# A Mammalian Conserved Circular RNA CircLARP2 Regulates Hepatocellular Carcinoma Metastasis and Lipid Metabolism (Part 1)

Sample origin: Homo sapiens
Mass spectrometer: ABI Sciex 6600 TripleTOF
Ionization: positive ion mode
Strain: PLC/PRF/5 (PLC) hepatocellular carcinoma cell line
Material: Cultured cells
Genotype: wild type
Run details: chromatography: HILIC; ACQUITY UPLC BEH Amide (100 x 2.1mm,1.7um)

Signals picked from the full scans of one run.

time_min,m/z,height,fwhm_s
3.09,334.295,4.3e3,5
3.09,218.091,3.8e3,24
3.09,186.075,3.0e3,10
3.09,329.152,2.8e3,8
3.09,156.076,2.7e3,26
3.10,232.168,1.4e4,28
3.10,504.340,1.0e4,4
3.10,542.323,9.9e3,5
3.10,520.736,5.7e3,6
3.10,626.327,5.5e3,4
3.10,204.087,4.1e3,8
3.10,224.064,2.5e3,10
3.10,554.339,2.3e3,7
3.11,339.288,1.6e4,3
3.11,628.532,8.2e3,11
3.11,732.551,7.7e3,5
3.11,320.107,5.1e3,5
3.11,176.073,3.4e3,7
3.11,500.272,2.8e3,5
3.11,168.067,2.6e3,5
3.12,626.513,4.4e3,4
3.13,494.796,4.2e3,3
3.13,127.098,2.9e3,10
3.14,478.326,9.9e3,3
3.14,518.325,5.9e3,7
3.14,570.338,5.3e3,3
3.14,600.320,5.3e3,7
3.14,492.306,4.0e3,5
3.14,245.095,4.0e3,5
3.14,84.055,3.3e3,12
3.14,519.319,2.7e3,5
3.14,305.116,2.6e3,6
3.15,149.022,3.3e3,3
3.15,313.272,3.0e3,5
3.15,476.308,2.6e3,5
3.15,118.123,2.3e3,3
3.17,173.080,8.1e3,6
3.17,235.116,5.6e3,6
3.17,318.089,4.4e3,3
3.17,504.305,3.9e3,12
3.18,217.107,2.1e4,6
3.18,311.256,2.5e3,5
3.19,502.292,2.0e4,4
3.19,483.360,1.3e4,3
3.19,216.097,7.5e3,14
3.19,504.299,5.0e3,4
3.19,112.050,3.4e3,8
3.19,323.108,2.5e3,5
3.20,388.225,1.4e4,4
3.20,469.307,1.3e4,6
3.20,411.356,8.8e3,7
3.20,150.057,4.3e3,8
3.20,208.132,2.4e3,8
3.22,462.295,2.6e3,5
3.24,192.101,1.6e4,6
3.24,247.141,3.9e3,5
3.24,259.104,3.7e3,9
3.24,298.111,3.3e3,8
3.25,233.095,2.3e4,13
3.25,493.374,1.1e4,4
3.26,649.515,1.6e4,4
3.26,454.292,1.5e4,4
3.26,222.115,1.2e4,10
3.26,491.358,7.4e3,4
3.27,339.287,1.2e4,6
3.27,909.541,1.2e4,3
3.27,907.526,9.5e3,3
3.27,624.502,9.0e3,6
3.27,641.545,8.8e3,3
3.27,655.563,8.3e3,4
3.27,247.109,8.0e3,7
3.27,158.154,7.9e3,4
3.27,639.531,6.7e3,4
3.27,361.272,6.3e3,4
3.27,385.341,5.5e3,5
3.27,902.573,3.8e3,3
3.27,834.523,3.0e3,8
3.27,947.498,3.0e3,3
3.27,369.142,2.9e3,3
3.27,583.323,2.5e3,6
3.27,945.479,2.3e3,3
3.27,383.324,2.3e3,5
3.28,615.531,2.0e4,4
3.28,613.516,2.0e4,3
3.28,341.304,1.2e4,4
3.28,925.515,9.4e3,3
3.28,836.540,8.6e3,8
3.28,923.496,7.0e3,4
3.28,885.544,5.9e3,6
3.28,452.274,5.7e3,4
3.28,887.559,5.7e3,4
3.28,643.561,5.5e3,3
3.28,288.216,5.4e3,4
3.28,904.585,5.4e3,4
3.28,320.106,4.4e3,4
3.28,931.525,3.3e3,3
3.28,611.500,3.3e3,3
3.28,657.576,3.1e3,4
3.28,581.304,3.1e3,6
3.28,394.305,2.9e3,16
